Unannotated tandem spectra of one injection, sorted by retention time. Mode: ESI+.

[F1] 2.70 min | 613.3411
84.0790	13
108.0644	11
135.0444	13
140.0693	12
166.0850	14
175.0894	13
266.1367	11
286.1869	14
337.0430	11
363.3702	11
535.3072	18
557.9692	15
573.3749	13
613.3457	100

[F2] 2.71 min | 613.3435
129.0727	12
158.9553	14
203.0274	17
229.0452	12
250.9415	13
292.1598	10
321.1938	11
325.8029	14
390.7701	10
396.3544	13
492.7017	10
522.8942	10
587.3370	10
613.3374	100

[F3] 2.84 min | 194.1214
79.0529	5
84.9364	5
84.9587	5
107.0496	52
113.0312	6
113.9416	5
128.0222	7
131.9744	5
134.0676	6
134.9432	7
135.0437	100
136.0472	5
136.9391	6
164.9903	11

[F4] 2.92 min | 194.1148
81.0580	7
88.0125	11
101.9850	6
105.0186	9
105.0660	7
107.0487	93
129.9628	10
135.0454	100
136.0460	11
137.1134	7
150.0390	9
151.0221	8
151.9451	10
191.0685	9

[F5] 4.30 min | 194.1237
77.0409	5
84.9610	13
98.0599	6
107.0501	91
108.0542	6
116.9280	8
124.9843	8
131.9705	6
135.0434	100
162.9945	8
165.9907	4
169.0711	6
189.0396	7

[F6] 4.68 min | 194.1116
84.9608	3
99.0876	5
102.9344	5
107.0500	25
122.9761	5
128.9845	3
135.0437	100
136.9405	3
169.1359	3
174.9905	5
178.1004	3
179.9625	3
191.9939	4
194.1155	15

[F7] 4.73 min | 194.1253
84.9588	6
98.0581	6
101.9468	7
107.0493	90
108.0550	14
118.0316	9
131.1336	11
135.0438	100
135.1039	7
136.0518	7
144.0159	7
149.1095	9
150.0957	7
152.9461	8

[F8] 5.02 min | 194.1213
91.0564	8
107.0488	45
108.0533	13
123.0039	6
135.0439	100
136.0471	15
148.0927	8
161.9547	8
176.0775	6
179.0103	6
192.1042	6
194.1219	8

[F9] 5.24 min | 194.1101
91.0574	5
95.0539	5
107.0497	57
108.0507	4
118.9282	16
120.0797	4
122.0731	6
130.0155	4
134.0616	6
135.0437	100
136.0459	9
148.0862	5
152.9483	7
192.1337	5

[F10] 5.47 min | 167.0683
78.0369	6
84.9597	100
93.0344	8
95.9534	8
98.9850	6
99.0465	8
118.9673	6
119.9516	5
120.0821	16
124.0871	11
125.0792	4
141.0265	4
143.9926	3
151.0570	5

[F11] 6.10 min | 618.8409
125.9919	7
269.9360	10
291.9337	8
331.9517	9
391.9736	12
393.9675	26
413.9767	11
415.9649	13
455.9848	15
475.9927	36
477.9861	47
540.0061	100
540.9990	10
558.0167	38

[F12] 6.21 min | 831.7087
86.0951	11
90.9762	8
184.0741	100
200.9539	20
226.9551	24
352.9016	8
362.9253	14
378.9132	10
410.8672	8
472.9077	9
499.2090	9
624.1009	8
631.0044	8
768.5949	11

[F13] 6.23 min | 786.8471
128.9543	14
146.9846	17
174.9510	19
184.0733	100
226.9497	28
264.9288	13
304.9094	12
310.9273	18
389.2138	21
446.8962	13
475.9409	12
614.8389	12
654.9956	12
660.8450	17

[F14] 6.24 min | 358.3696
77.0053	19
80.9481	9
90.9762	18
96.9970	11
101.0330	12
112.1178	9
115.0607	15
131.0530	10
133.0675	10
185.1172	12
219.1468	13
324.3671	9
340.3599	19
358.3708	100

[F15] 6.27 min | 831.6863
90.9744	6
120.9889	7
124.9982	9
184.0728	100
185.0772	7
200.9523	12
216.9385	7
226.9557	13
288.9168	8
352.9066	8
366.9461	6
427.1774	7
488.8921	9
622.8147	7

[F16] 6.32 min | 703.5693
81.0731	8
119.0831	7
166.0560	9
184.0732	100
185.0746	11
226.9495	43
300.8982	7
362.9216	12
366.9549	7
370.8855	8
502.8553	7
562.3264	7
644.0182	8
701.0614	7

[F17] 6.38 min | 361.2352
90.9760	11
116.0405	4
119.0891	6
135.1232	3
158.9666	16
159.9545	6
166.0517	3
237.7492	4
249.1071	6
267.2784	4
277.1387	5
343.3743	4
358.3721	4
361.2323	100

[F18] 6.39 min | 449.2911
128.9532	14
129.0682	4
139.0689	5
142.0632	5
159.9780	6
178.0364	4
184.8912	5
186.0954	6
215.0872	6
225.0441	4
348.2617	4
391.2050	5
447.2202	5
449.2887	100

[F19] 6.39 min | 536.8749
96.0876	9
123.1232	13
149.0494	12
200.9531	100
216.9294	9
224.8790	12
262.9231	9
291.8549	12
317.7868	10
367.1514	10
374.9123	9
378.9351	15
405.1217	10
535.3559	12

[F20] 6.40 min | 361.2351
90.9773	19
94.0147	3
118.9700	2
158.9605	3
171.0122	4
185.0735	5
249.1055	10
268.3071	5
287.1200	4
299.2429	5
358.3590	3
359.3661	4
361.2379	100

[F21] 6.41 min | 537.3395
90.9674	5
137.0992	6
199.0924	5
200.9532	33
219.0962	5
226.9491	6
263.9096	7
263.9344	5
264.9353	7
337.9988	6
423.1990	5
440.8955	6
499.2762	5
537.3449	100

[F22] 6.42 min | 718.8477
120.9887	17
169.0844	12
174.9517	29
184.0725	100
200.9551	21
226.9524	17
242.9382	16
310.9267	25
378.9139	16
381.1648	10
437.1919	13
563.2012	10
577.5275	17
715.8195	12

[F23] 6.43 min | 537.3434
90.9788	7
104.9969	5
128.9549	5
184.0741	7
199.1038	6
200.9539	18
202.0864	7
215.0910	6
262.8610	4
284.2904	7
310.8679	6
343.2263	6
455.2310	5
537.3401	100

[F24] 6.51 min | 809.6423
125.0004	6
128.9489	7
146.9835	7
184.0730	100
200.9534	32
226.9497	9
336.9338	6
344.7998	7
424.8352	7
527.3458	8
537.1915	7
541.2332	6
627.5283	15
750.6158	7

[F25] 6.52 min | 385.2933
83.0636	7
91.0566	7
109.0659	8
121.0999	7
151.0199	5
207.0296	11
223.0667	21
225.0430	44
268.9795	6
299.0605	22
339.2317	5
383.2149	11
383.2724	9
385.2917	100

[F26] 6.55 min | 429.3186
90.9764	35
156.9940	3
158.0663	2
158.9649	10
226.9533	8
241.2642	2
275.1064	2
288.1495	2
324.3279	4
325.3303	3
326.2997	2
374.2973	5
391.2728	2
429.3181	100

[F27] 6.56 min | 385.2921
151.0764	4
184.8906	4
207.0327	9
209.0140	4
223.0645	14
225.0451	29
252.8799	4
265.0240	4
281.0477	4
283.0421	5
299.0617	11
321.3228	4
343.1892	4
385.2922	100

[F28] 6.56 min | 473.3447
110.0593	5
116.0519	3
145.0085	4
198.1875	4
200.9557	14
224.8818	3
232.8856	4
265.2708	3
267.0887	4
275.1974	4
283.2564	7
429.1594	4
471.3036	4
473.3442	100

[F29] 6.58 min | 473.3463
118.0700	6
128.9547	7
200.8644	5
200.9526	29
226.9510	4
299.0965	4
312.3167	4
337.0758	4
337.2325	4
371.1140	5
401.1372	5
449.1943	4
471.0927	3
473.3456	100

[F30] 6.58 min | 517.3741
120.9915	6
128.9534	15
158.9621	9
176.0647	6
177.0546	6
200.1086	8
213.0569	6
216.9165	6
309.1637	6
428.2273	8
471.3324	7
515.2151	7
515.3357	7
517.3733	100

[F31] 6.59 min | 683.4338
89.0620	14
91.0564	8
119.0852	12
140.0667	9
152.1547	14
158.9554	15
161.1317	10
300.8177	14
324.2216	11
361.0665	12
454.8478	9
494.2088	9
536.2592	14
683.4337	100

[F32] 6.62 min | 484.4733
158.9718	14
184.8914	20
187.1524	10
200.1967	10
228.2332	62
229.2335	34
246.3036	10
255.2308	49
256.2617	59
271.2024	11
283.2616	100
284.2708	38
391.1708	10
484.4678	100

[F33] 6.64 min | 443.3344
79.0537	6
161.0980	6
184.2019	5
263.8676	6
278.1109	5
304.2033	6
306.2433	4
316.1472	5
320.1985	9
332.9720	6
440.2075	3
441.3226	12
443.3385	100

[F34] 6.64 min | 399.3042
99.0935	5
108.0155	6
123.0801	5
283.2605	14
342.2098	5
344.2264	4
362.2728	4
397.2949	9
399.3069	100

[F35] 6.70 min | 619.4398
264.2713	6
311.9432	8
331.9582	7
351.9637	5
352.9516	4
393.9784	8
413.9788	6
455.9825	8
476.0008	8
477.9868	18
540.0073	49
541.0181	6
558.0111	18
619.4376	100

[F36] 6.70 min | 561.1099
82.9442	31
90.9743	60
134.9857	30
184.8854	59
221.0363	30
242.8979	31
287.1626	53
386.1207	47
426.2940	31
429.9886	37
517.3365	31
531.3750	31
559.4076	35
561.1152	100

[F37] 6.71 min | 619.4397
158.9653	12
264.2680	14
289.9447	12
351.9618	11
393.9684	34
394.9644	12
413.9792	25
415.9775	20
455.9827	25
477.9986	21
540.0070	100
541.0165	19
558.0120	33
619.4409	89

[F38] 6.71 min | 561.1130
90.9741	75
158.9631	95
195.0601	74
202.9104	100
264.2664	74
268.0517	70
271.8961	67
291.8985	70
315.1348	81
371.2157	77
395.3635	75
500.3480	81
526.3192	79
559.5300	89

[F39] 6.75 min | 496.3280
83.0622	6
90.9774	63
158.9642	100
226.9514	59
244.8354	6
284.2675	5
292.1994	5
310.1440	6
311.3038	6
325.1704	4
327.1973	6
349.2847	5
404.7546	5
496.3322	21

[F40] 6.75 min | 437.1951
107.0842	9
128.9541	10
184.8897	54
209.0391	10
232.0961	9
246.0715	10
252.8734	35
279.1153	9
284.8190	9
284.8450	10
435.1979	13
435.3010	12
435.3322	10
437.1947	100

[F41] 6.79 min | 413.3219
97.0682	12
123.0429	13
180.1094	11
184.8927	8
223.1364	6
287.1283	12
352.2366	11
370.2099	10
371.1508	7
411.2897	17
413.3246	100

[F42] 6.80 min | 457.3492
111.0856	9
158.9631	7
167.0959	5
184.8880	41
185.8906	8
202.2175	11
212.9337	5
232.9200	5
249.1100	6
252.8699	5
283.2605	6
440.2314	5
455.3330	11
457.3521	100

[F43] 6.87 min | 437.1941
95.0856	10
132.9928	6
184.8900	37
185.8900	6
197.0734	6
213.0275	9
250.1501	8
252.8816	7
266.1192	8
303.1167	15
351.1100	6
371.1472	5
397.2542	9
437.1918	100

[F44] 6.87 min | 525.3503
97.0513	14
111.0794	12
120.9830	11
184.8882	48
186.9573	10
233.2096	10
252.8751	35
253.8762	10
254.9785	11
283.2642	39
287.3178	12
482.6736	11
523.6019	11
525.3506	100

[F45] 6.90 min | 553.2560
119.0842	3
140.0679	3
334.3783	3
351.1825	3
419.1796	6
424.7870	3
451.3389	3
491.3671	3
537.3088	3
544.9083	3
550.3573	3
550.6247	14
551.6166	4
553.2569	100

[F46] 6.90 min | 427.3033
90.9770	100
158.9650	87
181.0832	6
198.1861	7
226.9514	37
228.2304	6
242.2842	8
282.0979	6
290.1323	6
315.1534	8
317.1712	8
351.1919	6
359.2605	7
427.3031	89

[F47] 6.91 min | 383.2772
88.0222	4
94.0258	4
117.0532	5
147.9985	8
164.9698	4
180.9675	6
184.8876	7
207.1009	4
224.1022	5
233.0308	5
244.9811	4
299.2350	5
325.1655	7
383.2753	100

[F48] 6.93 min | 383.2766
83.0631	6
111.0441	5
115.0571	8
127.0224	5
132.0168	6
185.0397	5
193.0853	6
196.9480	5
264.2679	7
324.3233	8
343.2021	7
363.6549	6
369.1955	8
383.2732	100

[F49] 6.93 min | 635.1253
90.9767	16
158.9639	78
184.8897	18
226.8756	12
226.9511	92
227.9530	10
299.1204	9
362.8532	15
362.9266	9
632.3676	11
632.6341	11
633.4548	79
633.6185	9
635.1283	100

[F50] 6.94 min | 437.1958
121.1046	7
128.9565	5
142.9405	6
184.8886	48
185.8935	13
203.1121	7
243.1064	5
250.1771	6
252.8791	21
268.1296	5
321.1314	7
351.1613	5
357.1519	8
437.1966	100

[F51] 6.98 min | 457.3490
182.8930	6
184.8903	20
189.0232	8
212.2350	7
230.2151	7
323.8796	7
330.1413	6
393.1682	7
402.9926	8
423.2066	6
454.4342	6
455.2802	8
455.3347	8
457.3494	100

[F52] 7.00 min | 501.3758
83.0606	6
90.9767	57
158.9651	65
161.0217	4
184.8867	22
185.8888	4
193.0871	4
226.9511	37
240.2336	14
252.8780	8
320.8656	4
438.2046	4
445.3300	5
501.3771	100

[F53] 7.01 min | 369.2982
80.9512	6
134.9396	7
152.1535	5
171.0657	5
184.8907	21
200.9530	4
258.1126	4
260.0185	4
264.2809	4
266.9995	9
309.1703	4
317.1500	5
320.1005	4
369.2971	100

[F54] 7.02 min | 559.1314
90.9763	10
158.9655	12
200.9499	6
216.9279	12
218.9149	6
223.0689	6
226.9532	9
283.2619	15
311.2936	36
312.3011	9
357.1483	17
557.3922	6
557.5303	6
559.1335	100

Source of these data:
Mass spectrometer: maXis
Method: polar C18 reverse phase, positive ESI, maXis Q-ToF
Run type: blank
Dataset: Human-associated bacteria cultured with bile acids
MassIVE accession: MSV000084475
